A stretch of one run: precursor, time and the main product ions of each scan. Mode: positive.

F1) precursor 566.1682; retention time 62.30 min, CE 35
strong (>30%): 419.316 548.316
medium (5-30%): 179.036 233.165 273.175 274.127 275.178 316.192 401.347 404.434 473.350
weak (<5%): 161.968 214.969 241.141 292.164 386.319 402.386 437.080 491.278 504.326 520.242 530.306

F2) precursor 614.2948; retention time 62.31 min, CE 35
strong (>30%): 213.182 595.404 596.253
medium (5-30%): 340.990 377.221 413.331 425.383 437.136 448.321 466.841 475.405 478.311 483.483 484.999 526.797 529.522 537.819 554.417 555.298 563.399 582.253 585.381

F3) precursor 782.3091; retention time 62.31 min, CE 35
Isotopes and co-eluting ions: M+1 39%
strong (>30%): 377.188 506.263 653.366 654.385
medium (5-30%): 274.166 277.188 359.237 378.292 488.299 489.264 507.289 525.320 526.438 578.256 579.420 635.363 636.360 707.326 764.440 765.410
weak (<5%): 509.360 708.346

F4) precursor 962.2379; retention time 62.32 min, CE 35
strong (>30%): 506.545 539.662 601.676 633.249 707.535 758.122 833.111 915.292 925.168 943.716 944.545
medium (5-30%): 585.463 700.684 815.792 826.703 848.360 849.334 868.729 879.952 888.554 913.869 916.972

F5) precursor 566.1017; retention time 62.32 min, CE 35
strong (>30%): 548.296
medium (5-30%): 179.025 233.031 273.152 274.101 275.253 316.215 401.264 404.303 419.236 473.317 530.323
weak (<5%): 162.005 215.045 241.284 292.180 358.289 386.176 437.007 491.196 504.415 520.204

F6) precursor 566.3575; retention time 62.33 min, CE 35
strong (>30%): 548.331
medium (5-30%): 178.999 233.013 273.146 274.173 275.216 316.295 401.231 404.249 419.249 473.430
weak (<5%): 161.975 215.142 228.242 241.143 386.170 437.222 491.309 502.482 504.456 520.414 530.368

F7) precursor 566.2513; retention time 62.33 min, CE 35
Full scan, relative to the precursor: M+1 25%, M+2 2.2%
strong (>30%): 549.321 550.311
medium (5-30%): 179.039 233.070 273.040 274.143 275.211 276.206 277.154 317.222 318.250 401.356 402.262 403.343 404.351 405.319 406.302 419.229 420.248 421.271 474.321 475.400

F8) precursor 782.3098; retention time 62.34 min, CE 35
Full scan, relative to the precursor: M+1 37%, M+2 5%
strong (>30%): 654.412 655.380
medium (5-30%): 274.138 377.191 378.219 488.239 489.224 490.382 506.214 507.213 508.249 525.322 526.385 579.275 636.399 637.461 653.512 765.400 766.422
weak (<5%): 277.267 359.138 708.405

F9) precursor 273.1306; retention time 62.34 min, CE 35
strong (>30%): 129.120 143.049 255.177
medium (5-30%): 100.942 114.967 117.079 128.096 141.055 155.096 161.120 167.077 169.107 171.192 174.985 181.125 189.019 195.148 197.121 203.041 217.055 231.133 245.091

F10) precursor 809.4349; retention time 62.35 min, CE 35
strong (>30%): 680.430 790.814
medium (5-30%): 437.304 487.545 517.184 534.616 557.134 588.158 605.530 626.512 651.866 662.701 689.355 731.234 734.551 740.192 748.862 765.703 768.871 773.331 779.467 791.532

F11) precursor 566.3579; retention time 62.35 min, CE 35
strong (>30%): 548.320
medium (5-30%): 179.074 215.004 233.062 273.170 274.141 275.169 316.370 401.289 404.280 419.294 473.335 504.407
weak (<5%): 162.022 241.303 292.233 402.329 437.242 491.290 502.337 520.408 530.401

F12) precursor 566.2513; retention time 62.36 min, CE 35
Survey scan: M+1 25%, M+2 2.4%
strong (>30%): 549.308 550.400
medium (5-30%): 179.099 273.206 274.162 275.120 276.346 317.316 401.460 402.288 403.205 405.311 406.254 419.306 420.291 421.353 474.282 475.377
weak (<5%): 277.280 316.198 318.244 404.271

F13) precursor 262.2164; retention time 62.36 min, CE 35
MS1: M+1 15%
strong (>30%): 83.907 206.233 234.233
medium (5-30%): 95.010 96.030 109.088 121.036 121.985 124.092 136.099 138.099 150.142 164.083 218.188 219.156 220.205 233.146 244.278
weak (<5%): 93.094 94.102 135.086 178.200

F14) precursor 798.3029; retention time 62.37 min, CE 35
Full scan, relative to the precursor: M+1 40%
strong (>30%): 651.359 669.363
medium (5-30%): 576.290 594.386 668.463 723.413 780.439
weak (<5%): 593.503

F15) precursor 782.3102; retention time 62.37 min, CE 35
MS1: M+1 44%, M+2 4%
strong (>30%): 654.404 655.356
medium (5-30%): 274.124 377.206 378.179 379.272 488.254 489.254 490.299 506.244 507.260 508.255 525.382 526.379 527.417 579.305 636.375 637.389 653.561 708.403 765.405 766.388

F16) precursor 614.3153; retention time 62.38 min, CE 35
strong (>30%): 467.311 484.196 581.475 582.291 596.129 596.774
medium (5-30%): 234.848 280.232 291.148 365.942 403.197 435.313 448.309 523.509 549.488 553.546 564.411 569.171 579.301 595.030 597.564 598.750

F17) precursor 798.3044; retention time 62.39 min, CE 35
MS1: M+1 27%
strong (>30%): 651.374 669.351
medium (5-30%): 576.297 594.291 668.537 723.341 780.549
weak (<5%): 577.234 593.246 779.870

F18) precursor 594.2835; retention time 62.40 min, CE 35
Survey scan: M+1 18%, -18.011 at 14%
strong (>30%): 429.305 447.345 576.439
medium (5-30%): 404.411 558.474 575.611
weak (<5%): 172.222 207.000 243.065 273.225 302.219 316.180 401.247 464.691 465.320 473.333 491.404 519.445 562.399

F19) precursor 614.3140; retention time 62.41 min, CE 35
strong (>30%): 466.295 467.336 582.392 595.418 596.408
medium (5-30%): 305.263 378.306 435.496 437.983 448.167 452.305 465.289 475.885 485.592 528.551 539.331 545.309 553.711 564.555 578.316 581.293 599.333

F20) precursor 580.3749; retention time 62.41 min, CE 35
strong (>30%): 426.312
medium (5-30%): 562.341
weak (<5%): 452.239

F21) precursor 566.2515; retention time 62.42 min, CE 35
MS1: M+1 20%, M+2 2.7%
strong (>30%): 419.277 548.332 549.337
medium (5-30%): 179.022 233.145 241.177 273.142 274.110 275.216 316.211 401.288 402.255 404.216 420.273 473.298 474.317
weak (<5%): 161.952 215.103 405.362 437.016 491.262 504.355

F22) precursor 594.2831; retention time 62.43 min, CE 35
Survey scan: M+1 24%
strong (>30%): 429.369 447.292
medium (5-30%): 404.362 465.052 576.455
weak (<5%): 171.934 207.072 273.169 274.982 302.288 316.319 401.367 473.502 532.403 558.395 575.766

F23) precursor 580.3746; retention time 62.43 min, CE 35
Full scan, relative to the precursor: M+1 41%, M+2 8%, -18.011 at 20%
strong (>30%): 426.345
medium (5-30%): 562.498

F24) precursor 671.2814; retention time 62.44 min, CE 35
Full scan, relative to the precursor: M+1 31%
strong (>30%): 635.233 653.208
medium (5-30%): 587.303 617.336
weak (<5%): 361.204 569.411

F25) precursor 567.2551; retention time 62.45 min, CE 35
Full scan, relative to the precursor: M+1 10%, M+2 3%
strong (>30%): 548.331
medium (5-30%): 179.064 233.105 273.169 274.148 275.171 316.264 401.276 402.281 404.341 419.264 420.403 437.061 473.302 549.336
weak (<5%): 214.952 276.255 317.202 405.423 474.277 491.308 530.399

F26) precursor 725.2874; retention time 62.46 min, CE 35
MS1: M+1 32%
strong (>30%): 277.228 320.218 431.185 449.191 596.315 707.391
medium (5-30%): 215.017 215.993 217.144 233.046 273.968 303.174 364.333 387.167 578.166 595.189 706.257
weak (<5%): 257.135 302.192 344.270 576.937 579.201

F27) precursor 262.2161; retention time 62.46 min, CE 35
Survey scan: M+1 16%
strong (>30%): 83.923 85.022 207.180 234.212 235.188 245.195
medium (5-30%): 95.009 96.057 96.980 110.095 122.049 124.088 125.037 136.035 137.075 138.119 150.026 151.113 165.171 206.210 219.167 221.147

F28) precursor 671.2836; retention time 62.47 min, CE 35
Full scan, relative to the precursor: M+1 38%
strong (>30%): 635.359 653.313
medium (5-30%): 587.312 617.359 652.692
weak (<5%): 295.260 361.175 634.732

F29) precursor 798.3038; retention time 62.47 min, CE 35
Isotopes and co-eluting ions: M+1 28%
strong (>30%): 651.379 652.377 669.295
medium (5-30%): 576.334 577.291 594.219 670.382 723.272 724.487 780.429
weak (<5%): 595.288 781.488

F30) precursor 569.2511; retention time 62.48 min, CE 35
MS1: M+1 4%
strong (>30%): 550.247 551.347
medium (5-30%): 181.092 274.206 275.173 276.206 277.182 318.258 319.217 402.280 403.320 404.300 405.320 406.266 407.334 420.195 421.256 422.380 439.166 475.296 476.301
weak (<5%): 440.221

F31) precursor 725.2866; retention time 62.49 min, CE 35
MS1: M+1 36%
strong (>30%): 277.267 320.127 431.281 449.269 596.309 707.377
medium (5-30%): 215.156 216.112 217.066 233.057 274.136 302.008 303.139 364.323 387.233 577.236 578.357 595.175 706.298
weak (<5%): 257.029 344.154 579.393

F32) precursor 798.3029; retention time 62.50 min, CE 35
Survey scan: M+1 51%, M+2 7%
strong (>30%): 651.408 652.381 669.363 670.414
medium (5-30%): 576.234 577.379 594.267 595.338 723.509 724.529 780.390 781.478
weak (<5%): 705.321

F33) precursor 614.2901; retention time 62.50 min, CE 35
strong (>30%): 467.308 485.266 581.287 595.489 596.498
medium (5-30%): 216.122 234.054 275.199 291.311 316.395 321.176 362.811 422.402 435.215 451.523 452.464 466.382 475.665 483.743 564.213 567.373 582.266

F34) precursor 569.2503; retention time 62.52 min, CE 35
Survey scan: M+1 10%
strong (>30%): 550.378 551.350
medium (5-30%): 181.125 274.110 275.226 276.199 277.165 278.211 319.280 402.286 403.268 404.351 406.270 407.279 420.490 421.365 422.372 439.215 440.292 475.412 476.373 533.319

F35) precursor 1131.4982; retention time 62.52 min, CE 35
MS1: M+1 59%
strong (>30%): 574.344 772.148 801.539 1023.738 1066.553 1101.564 1112.557 1113.440
medium (5-30%): 872.633 882.107 906.526 969.296 979.463 984.579 1043.116 1095.367 1116.521

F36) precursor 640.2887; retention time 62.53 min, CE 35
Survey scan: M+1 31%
strong (>30%): 401.225 419.211 621.538 622.465
medium (5-30%): 186.114 204.135 241.188 273.155 275.203 302.247 316.229 348.281 373.317 461.313 478.304 479.397 492.504 493.391 511.354 547.455 565.635
weak (<5%): 307.237

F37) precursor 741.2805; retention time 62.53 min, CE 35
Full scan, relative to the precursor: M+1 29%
strong (>30%): 612.426
medium (5-30%): 378.064 491.262 550.385 593.805 594.445 611.585 723.341
weak (<5%): 259.143 334.341 364.267 595.190 722.544

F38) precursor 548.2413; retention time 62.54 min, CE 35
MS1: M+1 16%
strong (>30%): 401.246 404.240 445.298 473.312 504.323 530.294
medium (5-30%): 275.196 280.163 292.209 316.252 318.321 352.310 370.317 386.305 402.387 418.780 419.393 491.387 502.391 503.438 520.333 531.403

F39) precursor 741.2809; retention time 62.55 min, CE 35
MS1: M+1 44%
strong (>30%): 612.279
medium (5-30%): 550.286 594.344 723.348
weak (<5%): 259.256 334.251 378.146 491.410 593.482

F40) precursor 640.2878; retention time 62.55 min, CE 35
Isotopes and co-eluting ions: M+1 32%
strong (>30%): 401.240 419.190 622.419
medium (5-30%): 186.061 204.072 241.093 262.196 273.193 275.251 298.264 302.124 316.234 348.315 461.293 478.348 479.432 493.228 511.246 565.465 604.281 608.122 621.562

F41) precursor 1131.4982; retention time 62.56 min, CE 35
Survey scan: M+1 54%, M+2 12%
strong (>30%): 529.397 939.298 951.294 957.476 962.419 968.481 1060.340 1095.969 1112.781
medium (5-30%): 738.237 868.457 935.661

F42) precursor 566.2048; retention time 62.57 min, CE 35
strong (>30%): 419.267 548.302
medium (5-30%): 179.031 241.160 273.167 274.116 275.278 316.239 401.274 404.373 473.300
weak (<5%): 162.021 215.128 233.116 294.290 318.345 437.131 491.307 502.487 504.398 520.417 530.448

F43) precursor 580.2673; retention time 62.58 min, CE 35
strong (>30%): 426.327
medium (5-30%): 415.344 433.229 524.507 562.389
weak (<5%): 316.222 404.229 473.379 561.761

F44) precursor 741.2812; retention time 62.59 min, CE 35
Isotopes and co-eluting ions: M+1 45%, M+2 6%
strong (>30%): 612.295 613.372
medium (5-30%): 491.294 594.269 595.450 723.339
weak (<5%): 259.281 334.253 378.163 492.376 550.400 551.382 724.377

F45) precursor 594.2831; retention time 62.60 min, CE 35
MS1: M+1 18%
strong (>30%): 430.317 448.269 449.327 467.358 564.158 577.368 578.338
medium (5-30%): 263.138 302.340 317.343 321.075 381.311 402.324 405.409 417.267 429.326 431.269 435.355 447.327 465.943 474.453 521.495

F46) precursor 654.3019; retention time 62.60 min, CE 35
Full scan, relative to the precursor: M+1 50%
strong (>30%): 401.277 419.215 636.411
medium (5-30%): 200.148 215.083 218.100 241.271 262.185 263.256 272.229 273.211 275.273 298.258 316.332 327.163 362.188 364.281 373.270 521.158 579.441 618.507 635.562

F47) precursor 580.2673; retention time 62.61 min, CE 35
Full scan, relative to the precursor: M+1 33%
strong (>30%): 426.407 562.387
medium (5-30%): 316.318 404.382 415.257 433.383 473.350 524.547 561.745
weak (<5%): 193.065 229.078 233.061 273.187 275.322 288.178 432.680 451.273 518.424

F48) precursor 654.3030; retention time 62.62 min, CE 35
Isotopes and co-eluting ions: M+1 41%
strong (>30%): 200.136 401.263 419.314 635.837 636.562
medium (5-30%): 214.992 218.077 241.198 262.195 263.303 271.132 272.179 273.172 275.336 316.302 362.266 373.233 396.380 437.348 561.390 579.439 617.914

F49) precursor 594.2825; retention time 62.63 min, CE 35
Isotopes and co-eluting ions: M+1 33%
strong (>30%): 381.173 448.267 449.275 467.390 564.290 577.375 578.405
medium (5-30%): 289.347 291.315 316.294 321.220 364.424 417.215 429.484 430.411 431.384 435.323 447.226 450.232 466.720 521.290 546.341

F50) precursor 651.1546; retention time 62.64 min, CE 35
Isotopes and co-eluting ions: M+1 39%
strong (>30%): 271.033 519.138
medium (5-30%): 262.312 433.172 475.301
weak (<5%): 403.232 501.202 521.153 565.152 632.300 633.463

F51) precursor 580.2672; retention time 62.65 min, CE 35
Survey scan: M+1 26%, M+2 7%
strong (>30%): 426.363 562.334
medium (5-30%): 193.020 316.248 404.311 415.273 416.311 427.325 433.279 434.343 473.422 524.455 563.363
weak (<5%): 229.067 233.153 273.204 275.246 405.371 451.169 452.213 491.143 525.565

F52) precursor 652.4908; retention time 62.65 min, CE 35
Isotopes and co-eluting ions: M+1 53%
strong (>30%): 271.073 272.184 520.241
medium (5-30%): 364.368 434.209 475.336 519.163 566.188 578.534 587.837 606.271 608.653 633.684 634.350
weak (<5%): 447.396 481.404 502.219 523.471 535.903 551.536 620.249 625.562

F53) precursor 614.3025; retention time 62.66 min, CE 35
strong (>30%): 582.406 595.355 596.357
medium (5-30%): 216.040 234.199 262.205 275.222 277.238 321.189 323.384 381.346 435.450 449.242 460.401 466.417 467.264 485.306 564.414 568.318 569.275 578.401 581.241

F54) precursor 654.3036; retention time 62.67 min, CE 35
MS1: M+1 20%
strong (>30%): 218.109 401.309 419.251 636.387 637.354
medium (5-30%): 200.152 215.051 241.251 273.053 274.280 275.293 298.281 316.237 362.323 373.293 396.220 402.290 420.351 579.430 618.335
weak (<5%): 262.203 317.287

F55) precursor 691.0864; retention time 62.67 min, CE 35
strong (>30%): 236.130 270.124 273.158 510.237 528.262 672.429 673.498
medium (5-30%): 252.274 262.321 278.317 281.272 424.408 519.559 529.465 569.413 615.362 617.273 628.545 631.051 648.554 652.090 675.450

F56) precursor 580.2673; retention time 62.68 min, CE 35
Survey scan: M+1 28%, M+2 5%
strong (>30%): 415.309 426.353 433.295 562.310 563.332
medium (5-30%): 193.012 273.186 316.248 404.302 416.329 427.329 434.308 451.142 473.284 524.480 525.523
weak (<5%): 233.106 241.198 275.275 288.129 491.296 518.389

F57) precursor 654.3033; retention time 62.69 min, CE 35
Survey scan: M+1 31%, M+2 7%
strong (>30%): 401.295 419.346 636.377
medium (5-30%): 200.108 215.075 218.161 241.283 273.192 274.289 275.212 316.339 362.195 373.400 402.274 420.334 579.544 618.444 637.434
weak (<5%): 276.190 396.276 492.280 561.509

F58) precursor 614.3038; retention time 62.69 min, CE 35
strong (>30%): 467.433 564.476 582.360 595.364 596.422
medium (5-30%): 216.198 234.208 241.156 262.250 275.187 277.312 321.148 451.779 454.190 459.172 538.324 539.353 563.555 577.517 581.412 597.532 605.130

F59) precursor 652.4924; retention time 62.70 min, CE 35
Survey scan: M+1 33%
strong (>30%): 262.306 271.083 272.081 520.222
medium (5-30%): 364.349 434.319 447.383 475.433 502.036 519.142 523.278 566.427 634.182 635.282
weak (<5%): 263.157 280.028 403.322 473.309 505.277 565.722 578.157 604.779

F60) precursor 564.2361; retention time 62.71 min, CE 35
strong (>30%): 417.270 435.290 489.267 546.272
medium (5-30%): 386.384 461.271 502.582 518.270 547.348
weak (<5%): 257.168 262.321 289.255 294.239 314.335 385.712 405.434 454.444 471.212 490.491 501.952 528.397 536.298

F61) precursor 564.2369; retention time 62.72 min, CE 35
strong (>30%): 417.306 435.175 489.295 546.278
medium (5-30%): 386.323 454.361 461.389 502.244 547.420
weak (<5%): 257.154 262.255 289.167 331.945 363.216 385.312 387.318 466.249 518.221 520.271 528.227 536.456 555.202

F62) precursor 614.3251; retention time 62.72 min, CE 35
strong (>30%): 467.299 564.368 581.290 582.354 595.504 596.397
medium (5-30%): 216.146 234.139 275.038 307.371 321.245 427.057 435.346 453.225 459.259 539.470 549.885 555.732 569.151 578.468 597.726 605.042

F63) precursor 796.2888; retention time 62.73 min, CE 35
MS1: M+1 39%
strong (>30%): 649.326 667.322
medium (5-30%): 291.275 564.272 574.202 592.330 721.272 778.472
weak (<5%): 301.116 451.336 469.215 489.430 546.382 650.300 703.378 764.373 777.415

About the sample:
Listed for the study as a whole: Petroselinum crispum, blank sample
Acquired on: LTQ-FT (Thermo Fisher Scientific)
Sample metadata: tissue: root; cultivar: Paramount; organism: Petroselinum crispum; treatment: cultivation shelf grown
Study: LC-MS analysis of parsley
Accession: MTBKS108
